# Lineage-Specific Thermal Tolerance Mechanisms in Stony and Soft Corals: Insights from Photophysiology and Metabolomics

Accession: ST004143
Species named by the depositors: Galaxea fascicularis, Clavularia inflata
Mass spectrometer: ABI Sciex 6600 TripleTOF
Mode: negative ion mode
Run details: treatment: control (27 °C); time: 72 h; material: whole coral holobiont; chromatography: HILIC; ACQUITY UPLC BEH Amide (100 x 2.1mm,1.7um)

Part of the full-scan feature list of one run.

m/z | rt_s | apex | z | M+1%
293.078 | 30 | 4.6e7 | - | -
254.067 | 30 | 3.7e7 | - | -
281.078 | 30 | 3.3e7 | 1 | 17
749.253 | 30 | 2.7e7 | - | -
330.146 | 30 | 1.9e7 | - | -
119.025 | 30 | 1.8e7 | - | -
206.013 | 30 | 1.8e7 | - | -
177.031 | 31 | 1.7e8 | 1 | 7
191.046 | 31 | 1.6e8 | 1 | 10
223.073 | 31 | 1.5e8 | 1 | 12
253.083 | 31 | 9.1e7 | - | -
230.094 | 31 | 8.5e7 | - | -
218.057 | 31 | 5.1e7 | 1 | 17
267.062 | 31 | 5.0e7 | 1 | 13
182.046 | 31 | 4.9e7 | - | -
110.025 | 31 | 4.0e7 | - | -
406.162 | 31 | 3.9e7 | - | -
528.261 | 31 | 3.2e7 | 1 | 33
179.046 | 31 | 2.4e7 | 1 | 10
284.078 | 31 | 2.3e7 | - | -
470.255 | 31 | 2.3e7 | 1 | 25
238.036 | 31 | 1.9e7 | - | -
136.004 | 31 | 1.6e7 | - | -
184.052 | 31 | 1.6e7 | - | -
149.036 | 31 | 1.5e7 | - | -
196.062 | 31 | 1.5e7 | - | -
380.110 | 32 | 1.3e8 | 1 | 20
151.051 | 32 | 7.9e7 | 1 | 8
290.115 | 32 | 5.7e7 | 1 | 16
212.093 | 32 | 4.5e7 | 1 | 10
631.193 | 32 | 4.4e7 | - | -
460.103 | 32 | 3.5e7 | - | -
221.057 | 32 | 2.7e7 | - | -
670.204 | 32 | 2.5e7 | - | -
596.436 | 32 | 2.4e7 | - | -
239.067 | 32 | 2.1e7 | - | -
756.241 | 32 | 2.1e7 | - | -
302.176 | 32 | 1.8e7 | 1 | 21
205.160 | 32 | 1.5e7 | - | -
124.991 | 32 | 1.3e9 | 1 | 2
96.960 | 32 | 3.0e8 | - | -
438.152 | 32 | 2.0e8 | 1 | 23
165.067 | 32 | 1.1e8 | 1 | 10
223.036 | 32 | 7.6e7 | 1 | 10
213.041 | 32 | 6.9e7 | 1 | 10
140.035 | 32 | 6.1e7 | - | -
334.068 | 32 | 4.7e7 | 1 | 18
334.203 | 32 | 4.2e7 | 1 | 22
126.056 | 32 | 3.7e7 | 1 | 10
279.062 | 32 | 2.0e7 | - | -
240.051 | 32 | 1.8e7 | - | -
776.308 | 32 | 1.8e7 | 1 | 41
180.030 | 33 | 7.5e8 | 1 | 9
226.072 | 33 | 5.0e8 | 1 | 12
486.250 | 33 | 1.8e8 | 1 | 29
189.067 | 33 | 1.7e8 | 1 | 10
142.051 | 33 | 1.6e8 | - | -
424.136 | 33 | 1.3e8 | 1 | 22
212.057 | 33 | 1.3e8 | 1 | 9
124.040 | 33 | 8.1e7 | 1 | 8
234.077 | 33 | 7.3e7 | 1 | 13
233.057 | 33 | 7.2e7 | - | -
166.015 | 33 | 6.1e7 | - | -
122.025 | 33 | 4.9e7 | - | -
209.093 | 33 | 4.7e7 | - | -
155.046 | 33 | 1.8e7 | - | -
428.244 | 33 | 1.8e7 | 1 | 30
141.067 | 33 | 1.5e7 | - | -
399.141 | 34 | 4.3e8 | 1 | 18
524.189 | 34 | 1.0e8 | 1 | 27
492.163 | 34 | 7.9e7 | 1 | 31
376.151 | 34 | 7.7e7 | - | -
390.131 | 34 | 6.7e7 | - | -
649.237 | 34 | 5.1e7 | 1 | 33
446.121 | 34 | 3.1e7 | - | -
250.072 | 34 | 2.5e7 | - | -
357.157 | 34 | 2.4e7 | 1 | 22
308.089 | 34 | 4.7e9 | 1 | 14
170.046 | 34 | 8.7e8 | 1 | 8
124.004 | 34 | 1.7e8 | 1 | 4
339.120 | 34 | 8.1e7 | 1 | 14
238.072 | 34 | 6.4e7 | 1 | 12
385.125 | 34 | 5.5e7 | 1 | 19
376.115 | 34 | 4.8e7 | - | -
253.047 | 34 | 4.2e7 | - | -
478.147 | 34 | 3.8e7 | 1 | 29
207.012 | 34 | 3.6e7 | - | -
249.088 | 34 | 3.2e7 | - | -
193.038 | 34 | 2.6e7 | - | -
192.030 | 34 | 2.6e7 | - | -
510.173 | 34 | 1.8e7 | - | -
369.132 | 34 | 1.6e7 | - | -
432.105 | 34 | 1.6e7 | - | -
294.073 | 35 | 8.7e8 | 1 | 13
367.115 | 35 | 2.2e8 | 1 | 18
110.976 | 35 | 1.4e8 | - | -
321.073 | 35 | 1.3e8 | 1 | 18
156.067 | 35 | 1.2e8 | 1 | 7
353.099 | 35 | 6.9e7 | 1 | 15
222.077 | 35 | 4.2e7 | - | -
96.009 | 35 | 3.3e7 | - | -
420.141 | 35 | 2.7e7 | - | -
220.062 | 35 | 1.6e7 | - | -
208.062 | 35 | 1.6e7 | - | -
444.239 | 35 | 1.6e7 | - | -
421.137 | 36 | 7.7e7 | - | -
295.093 | 36 | 3.9e7 | - | -
307.057 | 36 | 3.6e7 | - | -
280.058 | 36 | 3.3e7 | - | -
572.251 | 36 | 3.2e7 | 1 | 31
241.047 | 36 | 2.7e7 | - | -
525.173 | 36 | 2.4e7 | 1 | 31
295.130 | 36 | 2.3e7 | - | -
123.020 | 36 | 2.2e7 | - | -
209.057 | 36 | 3.4e9 | 1 | 10
789.556 | 36 | 1.2e8 | 1 | 56
182.046 | 36 | 5.6e7 | - | -
561.123 | 36 | 4.4e7 | - | -
149.036 | 36 | 3.2e7 | - | -
210.054 | 36 | 3.0e7 | - | -
150.056 | 36 | 2.3e7 | - | -
193.062 | 36 | 1.5e7 | - | -
400.125 | 37 | 6.7e7 | 1 | 20
198.041 | 37 | 3.2e7 | - | -
293.114 | 37 | 2.9e7 | - | -
155.035 | 37 | 1.6e7 | - | -
270.062 | 37 | 1.5e7 | - | -
392.147 | 38 | 2.8e7 | - | -
224.093 | 38 | 2.8e7 | - | -
219.078 | 38 | 2.0e7 | - | -
313.104 | 38 | 1.7e7 | - | -
445.309 | 38 | 1.6e7 | - | -
357.280 | 38 | 3.8e7 | - | -
687.363 | 38 | 2.6e7 | - | -
809.547 | 38 | 1.7e7 | - | -
405.278 | 39 | 8.4e9 | 1 | 23
403.262 | 39 | 5.3e9 | 1 | 23
391.262 | 39 | 1.7e9 | 1 | 22
377.246 | 39 | 8.2e8 | 1 | 20
431.293 | 39 | 5.5e8 | 1 | 25
417.278 | 39 | 4.8e8 | 1 | 26
389.246 | 39 | 4.0e8 | 1 | 21
419.294 | 39 | 2.5e8 | 1 | 25
503.326 | 39 | 2.5e8 | 1 | 28
433.310 | 39 | 1.3e8 | 1 | 28
267.269 | 39 | 1.1e8 | 1 | 20
167.035 | 39 | 9.2e7 | 1 | 9
476.315 | 39 | 9.1e7 | 1 | 27
240.088 | 39 | 5.8e7 | 1 | 14
228.051 | 39 | 4.7e7 | 1 | 10
564.331 | 39 | 4.1e7 | - | -
375.231 | 39 | 4.0e7 | 1 | 30
213.077 | 39 | 3.5e7 | 1 | 14
517.341 | 39 | 3.2e7 | 1 | 34
194.046 | 39 | 3.0e7 | 1 | 10
435.289 | 39 | 2.9e7 | - | -
401.246 | 39 | 2.8e7 | - | -
152.996 | 39 | 2.6e7 | - | -
550.315 | 39 | 2.2e7 | - | -
421.273 | 39 | 2.1e7 | - | -
275.077 | 39 | 2.1e7 | - | -
429.278 | 39 | 2.0e7 | - | -
437.304 | 39 | 1.9e7 | - | -
138.020 | 39 | 1.9e7 | - | -
603.342 | 40 | 4.9e7 | 1 | 35
531.357 | 40 | 3.8e7 | 1 | 32
601.326 | 40 | 3.5e7 | 1 | 37
227.202 | 40 | 3.3e7 | - | -
319.228 | 40 | 3.1e7 | 1 | 25
317.212 | 40 | 2.9e7 | 1 | 28
489.310 | 40 | 1.7e7 | - | -
273.186 | 40 | 1.5e7 | - | -
335.223 | 40 | 2.8e7 | 1 | 36
92.025 | 41 | 2.2e7 | - | -
97.029 | 41 | 1.5e7 | - | -
359.296 | 42 | 2.8e7 | 1 | 31
227.056 | 42 | 2.0e7 | 1 | 13
254.067 | 42 | 1.8e7 | 1 | 13
242.067 | 43 | 2.5e8 | 1 | 11
138.056 | 43 | 4.2e7 | - | -
331.264 | 43 | 3.5e7 | 1 | 26
116.929 | 43 | 2.9e7 | - | -
92.025 | 44 | 2.0e7 | - | -
303.233 | 44 | 9.6e8 | 1 | 21
120.009 | 44 | 9.5e7 | - | -
150.056 | 44 | 2.9e7 | - | -
149.036 | 44 | 2.7e7 | 1 | 7
193.062 | 44 | 1.5e7 | - | -
182.046 | 45 | 3.8e7 | 1 | 9
210.054 | 45 | 2.2e7 | - | -
209.057 | 46 | 2.4e9 | 1 | 10
301.217 | 46 | 2.0e8 | 1 | 21
327.233 | 46 | 8.8e7 | 1 | 23
228.051 | 46 | 8.1e7 | 1 | 10
281.249 | 46 | 5.7e7 | 1 | 22
561.123 | 46 | 3.6e7 | 1 | 25
789.555 | 46 | 2.9e7 | 1 | 51
279.233 | 46 | 1.5e8 | 1 | 18
283.264 | 46 | 1.1e8 | 1 | 18
400.125 | 46 | 1.0e8 | 1 | 21
